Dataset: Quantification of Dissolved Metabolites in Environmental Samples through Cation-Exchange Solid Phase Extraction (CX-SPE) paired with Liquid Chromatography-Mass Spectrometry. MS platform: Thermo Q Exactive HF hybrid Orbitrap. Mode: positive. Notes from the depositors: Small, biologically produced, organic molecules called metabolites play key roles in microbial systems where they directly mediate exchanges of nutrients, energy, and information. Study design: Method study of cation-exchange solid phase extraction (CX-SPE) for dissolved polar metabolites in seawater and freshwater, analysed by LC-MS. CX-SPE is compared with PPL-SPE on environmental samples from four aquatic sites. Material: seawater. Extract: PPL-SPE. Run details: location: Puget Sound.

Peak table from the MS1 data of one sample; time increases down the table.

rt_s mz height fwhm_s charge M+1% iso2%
635 138.055 1.9e4 13 - - -
635 233.063 1.8e4 12 - - -
635 162.102 1.7e4 97 - - -
635 169.002 1.6e4 34 - - -
635 536.165 1.5e4 21 - - -
636 447.691 6.2e4 35 - - -
636 106.053 4.7e4 7 - - -
636 335.157 2.0e4 29 - - -
636 164.971 1.8e4 154 - - -
636 349.994 1.5e4 12 - - -
636 578.274 1.5e4 9 - - -
637 105.045 8.2e4 8 - - -
637 165.991 1.7e4 162 - - -
638 224.100 2.1e4 135 - - -
638 229.199 2.0e4 59 - - -
638 399.347 1.6e4 31 - - -
638 410.374 1.5e4 20 - - -
639 161.092 2.0e4 26 - - -
639 227.190 1.7e4 22 - - -
640 353.207 1.8e4 33 - - -
640 311.123 1.7e4 17 - - -
640 371.092 1.6e4 19 - - -
641 184.108 1.6e4 10 - - -
642 155.081 1.7e4 31 - - -
642 505.221 1.5e4 18 - - -
643 132.077 1.7e4 12 - - -
643 61.042 1.6e4 16 - - -
643 68.050 1.6e4 13 - - -
644 74.080 1.7e4 16 - - -
645 198.185 1.7e4 32 - - -
646 250.178 1.8e4 207 - - -
647 105.045 7.6e4 8 - - -
647 182.190 2.4e4 120 - - -
649 211.057 3.6e4 16 - - -
649 133.063 1.9e4 5 - - -
650 112.040 2.0e4 96 - - -
650 135.055 1.7e4 70 - - -
651 207.017 6.8e4 180 - - -
651 421.199 1.6e4 30 - - -
651 240.086 1.5e4 15 - - -
652 140.034 3.3e4 100 - - -
653 431.014 8.8e4 178 - - -
653 180.981 2.4e4 42 - - -
653 304.175 1.6e4 22 - - -
654 256.059 4.1e4 181 - - -
654 469.704 2.4e4 74 - - -
654 148.097 2.0e4 134 - - -
654 180.109 1.7e4 238 - - -
654 150.112 1.6e4 10 - - -
656 246.108 7.1e4 12 - - -
656 148.060 3.5e4 66 - - -
656 225.087 2.2e4 23 - - -
656 122.060 1.9e4 15 - - -
656 136.076 1.8e4 12 - - -
656 269.034 1.5e4 25 - - -
657 213.094 5.8e4 51 - - -
657 178.986 4.2e4 177 - - -
658 242.223 2.2e4 61 - - -
658 430.022 2.0e4 30 - - -
658 369.101 2.0e4 41 - - -
659 456.027 7.0e4 180 - - -
659 106.053 4.6e4 40 - - -
659 406.203 3.4e4 62 - - -
659 458.024 3.2e4 181 - - -
659 209.013 2.8e4 146 - - -
659 150.091 1.7e4 29 - - -
660 130.097 4.2e4 8 - - -
660 155.093 3.1e4 8 - - -
660 169.108 3.1e4 7 - - -
660 99.067 2.5e4 5 - - -
660 170.092 2.1e4 4 - - -
660 141.077 2.1e4 9 - - -
660 132.077 1.8e4 13 - - -
660 184.108 1.7e4 7 - - -
660 156.113 1.7e4 7 - - -
660 144.113 1.6e4 5 - - -
660 152.118 1.6e4 14 - - -
660 352.259 1.5e4 18 - - -
662 170.129 1.8e4 12 - - -
662 123.067 1.6e4 10 - - -
663 405.199 1.2e5 219 - - -
663 245.078 4.4e4 228 - - -
663 156.991 3.9e4 180 - - -
663 140.057 3.0e4 65 - - -
663 127.061 1.8e4 16 - - -
664 105.045 8.4e4 13 - - -
664 139.988 6.5e4 185 - - -
664 158.986 1.8e4 135 - - -
665 233.063 2.6e4 14 - - -
666 194.997 2.4e4 176 - - -
666 335.157 1.8e4 11 - - -
666 256.263 1.5e4 17 - - -
666 372.961 1.5e4 13 - - -
667 133.063 2.8e4 15 - - -
667 136.994 1.6e4 9 - - -
667 128.071 1.5e4 10 - - -
668 302.305 1.6e4 5 - - -
669 245.113 3.8e4 15 - - -
672 193.002 6.0e4 181 - - -
673 196.081 2.2e4 16 - - -
673 275.277 2.1e4 151 - - -
674 201.037 3.0e4 17 - - -
674 133.063 2.1e4 4 - - -
675 105.045 8.4e4 14 - - -
675 106.087 7.0e4 236 - - -
675 431.032 3.4e4 24 - - -
675 316.188 2.6e4 90 - - -
675 474.996 2.2e4 30 - - -
675 356.880 2.0e4 51 - - -
675 136.076 1.8e4 209 - - -
675 315.300 1.6e4 70 - - -
675 186.221 1.5e4 11 - - -
676 291.068 2.7e4 52 - - -
676 309.108 1.8e4 23 - - -
676 564.143 1.8e4 28 - - -
676 229.199 1.7e4 71 - - -
676 233.112 1.6e4 33 - - -
677 102.066 1.2e5 5 - - -
677 130.097 9.2e4 4 - - -
677 114.103 7.8e4 4 - - -
677 154.097 7.3e4 5 - - -
677 137.082 7.2e4 4 - - -
677 151.098 6.7e4 5 - - -
677 155.093 6.3e4 3 - - -
677 114.066 6.3e4 8 - - -
677 169.108 6.3e4 3 - - -
677 123.067 5.9e4 7 - - -
677 142.097 5.8e4 5 - - -
677 116.082 5.6e4 4 - - -
677 117.102 5.1e4 4 - - -
677 167.093 4.9e4 4 - - -
677 170.092 4.9e4 3 - - -
677 412.390 4.7e4 12 - - -
677 153.113 4.3e4 6 - - -
677 99.067 4.2e4 7 - - -
677 139.098 4.2e4 10 - - -
677 89.035 4.0e4 5 - - -
677 144.113 4.0e4 4 - - -
677 141.077 4.0e4 3 - - -
677 174.087 3.8e4 57 - - -
677 181.108 3.8e4 10 - - -
677 179.093 3.6e4 4 - - -
677 193.108 3.6e4 4 - - -
677 103.051 3.3e4 7 - - -
677 142.061 3.3e4 10 - - -
677 156.113 3.1e4 8 - - -
677 184.108 3.0e4 13 - - -
677 165.077 2.9e4 7 - - -
677 132.077 2.8e4 7 - - -
677 168.077 2.7e4 8 - - -
677 164.093 2.7e4 13 - - -
677 207.124 2.6e4 8 - - -
677 128.118 2.4e4 25 - - -
677 127.061 2.3e4 49 - - -
677 195.088 2.1e4 11 - - -
677 160.108 2.0e4 44 - - -
677 170.129 2.0e4 22 - - -
677 155.081 1.7e4 23 - - -
677 202.108 1.6e4 7 - - -
678 102.075 2.1e4 9 - - -
679 136.021 5.1e4 53 - - -
679 453.014 3.0e4 28 - - -
679 382.877 1.9e4 42 - - -
679 203.052 1.6e4 32 - - -
681 352.058 3.3e4 27 - - -
681 152.118 1.9e4 6 - - -
682 397.019 5.9e4 24 - - -
682 266.173 1.9e4 133 - - -
682 97.065 1.8e4 138 - - -
682 93.034 1.6e4 217 - - -
684 141.047 4.5e4 41 - - -
684 141.983 2.5e4 188 - - -
685 419.001 2.3e4 17 - - -
686 133.063 2.6e4 10 - - -
687 106.053 4.5e4 11 - - -
688 313.996 2.2e4 92 - - -
688 410.374 1.5e4 20 - - -
689 189.123 3.0e4 15 - - -
689 399.347 1.9e4 22 - - -
690 172.097 1.8e4 22 - - -
690 108.045 1.7e4 7 - - -
690 186.221 1.6e4 22 - - -
690 292.876 1.6e4 31 - - -
691 467.147 1.5e4 11 - - -
692 536.165 1.6e4 12 - - -
693 200.103 2.7e4 16 - - -
693 99.067 2.6e4 11 - - -
693 181.108 2.6e4 5 - - -
693 128.118 1.7e4 7 - - -
693 113.046 1.6e4 68 - - -
693 195.088 1.6e4 8 - - -
693 397.398 1.6e4 38 - - -
693 176.139 1.5e4 67 - - -
693 144.113 1.5e4 6 - - -
694 67.030 1.5e4 97 - - -
694 122.060 1.5e4 39 - - -
695 108.081 1.8e4 37 - - -
695 106.053 4.5e4 18 - - -
695 134.118 1.6e4 31 - - -
696 146.092 9.1e4 13 - - -
697 105.045 7.8e4 18 - - -
699 399.347 1.6e4 18 - - -
701 197.042 1.8e4 17 - - -
701 378.862 1.5e4 17 - - -
702 90.055 3.5e4 116 - - -
703 157.170 2.0e4 91 - - -
703 209.154 1.7e4 57 - - -
703 291.068 1.7e4 17 - - -
704 407.050 1.7e4 15 - - -
704 88.022 1.5e4 69 - - -
705 179.065 3.5e4 34 - - -
706 376.142 1.5e4 7 - - -
707 372.190 3.1e4 13 - - -
708 134.045 1.5e4 17 - - -
709 377.145 9.8e4 13 - - -
709 105.045 7.3e4 17 - - -
709 139.098 2.2e4 27 - - -
710 169.002 1.8e4 36 - - -
710 204.124 1.8e4 8 - - -
712 175.098 3.6e4 10 - - -
712 164.093 3.0e4 8 - - -
712 194.104 2.8e4 7 - - -
712 208.119 2.7e4 8 - - -
712 173.082 2.4e4 7 - - -
712 184.108 2.3e4 10 - - -
712 202.108 2.2e4 9 - - -
712 220.119 2.1e4 7 - - -
712 161.082 2.1e4 8 - - -
712 187.097 1.8e4 9 - - -
712 164.082 1.7e4 8 - - -
712 191.093 1.7e4 9 - - -
712 170.129 1.7e4 14 - - -
712 195.088 1.6e4 9 - - -
713 181.011 1.3e5 5 - - -
713 122.071 1.2e5 6 - - -
713 102.067 1.2e5 6 - - -
713 137.082 8.7e4 5 - - -
713 136.087 8.2e4 10 - - -
713 130.098 7.9e4 6 - - -
713 123.067 7.4e4 6 - - -
713 154.097 7.2e4 6 - - -
713 114.103 6.6e4 6 - - -
713 151.098 6.5e4 6 - - -
713 163.098 6.1e4 11 - - -
713 99.067 5.4e4 4 - - -
713 131.082 5.2e4 7 - - -
713 114.066 5.1e4 7 - - -
713 149.082 5.1e4 9 - - -
713 100.051 4.9e4 6 - - -
713 169.108 4.7e4 8 - - -
713 190.108 4.7e4 9 - - -
713 116.082 4.5e4 6 - - -
713 155.093 4.5e4 10 - - -
713 141.077 4.4e4 8 - - -
713 142.097 4.3e4 10 - - -
713 167.093 4.3e4 9 - - -
713 179.093 4.3e4 7 - - -
713 144.113 4.1e4 9 - - -
713 145.097 4.0e4 6 - - -
713 168.113 3.8e4 10 - - -
713 165.077 3.6e4 6 - - -
713 178.109 3.4e4 8 - - -
713 193.108 3.4e4 8 - - -
713 170.092 3.4e4 11 - - -
713 139.098 3.3e4 6 - - -
713 181.108 3.2e4 7 - - -
713 89.035 3.2e4 7 - - -
713 108.056 3.2e4 16 - - -
713 177.113 2.9e4 9 - - -
713 153.113 2.9e4 10 - - -
713 158.092 2.7e4 9 - - -
713 183.124 2.5e4 8 - - -
713 156.113 2.5e4 9 - - -
713 207.124 2.3e4 13 - - -
713 113.082 2.2e4 8 - - -
713 176.093 2.2e4 6 - - -
713 171.088 2.1e4 7 - - -
713 172.108 2.1e4 7 - - -
713 128.118 2.1e4 7 - - -
713 216.124 1.9e4 11 - - -
713 135.066 1.9e4 76 - - -
713 102.075 1.9e4 20 - - -
713 192.124 1.9e4 4 - - -
713 152.118 1.8e4 15 - - -
713 234.135 1.6e4 7 - - -
713 68.050 1.6e4 43 - - -
713 155.081 1.6e4 19 - - -
714 141.102 2.2e4 17 - - -
715 133.063 2.2e4 195 - - -
715 722.509 2.0e4 24 - - -
715 121.076 1.7e4 142 - - -
715 371.092 1.6e4 95 - - -
716 112.062 6.4e4 18 - - -
717 400.887 5.0e4 59 - - -
717 120.056 2.9e4 29 - - -
717 97.051 2.0e4 23 - - -
717 384.221 1.7e4 77 - - -
717 587.749 1.6e4 5 - - -
717 108.045 1.5e4 16 - - -
717 106.065 1.5e4 12 - - -
718 105.045 6.9e4 11 - - -
720 176.103 2.1e4 111 - - -
721 360.150 3.3e4 78 - - -
721 587.248 3.2e4 80 - - -
721 401.887 1.6e4 33 - - -
724 466.990 1.9e4 82 - - -
724 120.081 1.5e4 40 - - -
725 278.903 9.5e4 67 - - -
725 365.106 7.1e4 92 - - -
725 335.978 2.0e4 183 - - -
725 378.862 1.9e4 40 - - -
725 276.895 1.8e4 59 - - -
725 129.139 1.5e4 8 - - -
725 222.950 1.5e4 38 - - -
726 382.877 2.6e4 43 - - -
726 214.983 2.5e4 178 - - -
726 131.162 1.7e4 155 - - -
726 284.135 1.6e4 14 - - -
726 144.081 1.6e4 25 - - -
726 399.891 1.5e4 37 - - -
727 300.885 4.9e4 65 - - -
727 106.053 4.5e4 167 - - -
727 399.347 1.6e4 48 - - -
728 209.043 8.7e4 17 - - -
729 338.870 1.9e4 57 - - -
729 230.150 1.6e4 71 - - -
730 294.952 7.2e4 228 - - -
730 218.936 6.8e4 69 - - -
730 230.916 3.1e4 81 - - -
730 356.880 3.0e4 57 - - -
730 198.995 2.4e4 18 - - -
730 336.862 1.7e4 64 - - -
730 209.154 1.6e4 31 - - -
730 397.398 1.6e4 19 - - -
731 161.128 4.5e4 167 - - -
731 208.934 3.0e4 90 - - -
731 432.238 1.8e4 95 - - -
732 105.045 7.2e4 7 - - -
732 352.047 1.7e4 41 - - -
732 279.902 1.7e4 39 - - -
733 140.959 6.0e4 92 - - -
734 240.918 2.4e4 67 - - -
734 115.964 1.9e4 158 - - -
734 121.966 1.8e4 44 - - -
738 181.033 6.2e4 232 - - -
738 92.071 2.5e4 308 - - -
738 123.067 1.5e4 9 - - -
742 296.052 3.0e4 54 - - -
742 322.867 1.6e4 54 - - -
742 202.933 1.6e4 65 - - -
742 122.060 1.6e4 77 - - -
745 105.045 6.9e4 8 - - -
745 200.968 1.6e4 139 - - -
746 292.876 2.2e4 21 - - -
746 340.881 1.6e4 31 - - -
746 186.912 1.5e4 41 - - -
747 250.892 1.6e4 26 - - -
757 294.969 3.2e4 14 - - -
757 145.985 2.4e4 159 - - -
757 139.098 1.5e4 24 - - -
758 461.128 4.5e4 13 - - -
759 89.042 2.6e4 10 - - -
759 195.012 1.5e4 12 - - -
760 393.119 7.9e4 9 - - -
760 483.110 5.0e4 14 - - -
760 379.149 3.6e4 11 - - -
760 378.111 3.2e4 14 - - -
760 184.980 2.8e4 14 - - -
760 398.124 2.4e4 16 - - -
760 587.749 2.1e4 50 - - -
761 588.233 9.4e4 10 - - -
761 216.994 8.3e4 13 - - -
761 127.025 8.3e4 12 - - -
761 228.997 6.4e4 16 - - -
761 127.073 6.2e4 199 - - -
761 435.104 6.0e4 12 - - -
761 337.153 5.2e4 10 - - -
761 521.179 3.4e4 9 - - -
761 374.194 2.8e4 10 - - -
761 543.161 2.2e4 7 - - -
761 246.963 2.0e4 12 - - -
761 571.150 1.8e4 9 - - -
761 333.038 1.7e4 10 - - -
761 437.101 1.7e4 12 - - -
761 311.056 1.7e4 7 - - -
761 731.301 1.7e4 5 - - -
761 397.398 1.6e4 9 - - -
761 204.979 1.6e4 12 - - -
762 112.062 5.6e4 16 - - -
762 527.158 2.0e4 18 - - -
762 144.081 1.9e4 26 - - -
762 400.093 1.8e4 13 - - -
762 70.041 1.8e4 29 - - -
762 106.065 1.7e4 14 - - -
762 121.065 1.6e4 24 - - -
763 238.976 3.7e4 14 - - -
763 172.024 2.2e4 12 - - -
763 162.998 1.9e4 14 - - -
764 97.051 1.7e4 22 - - -
765 105.045 7.9e4 6 - - -
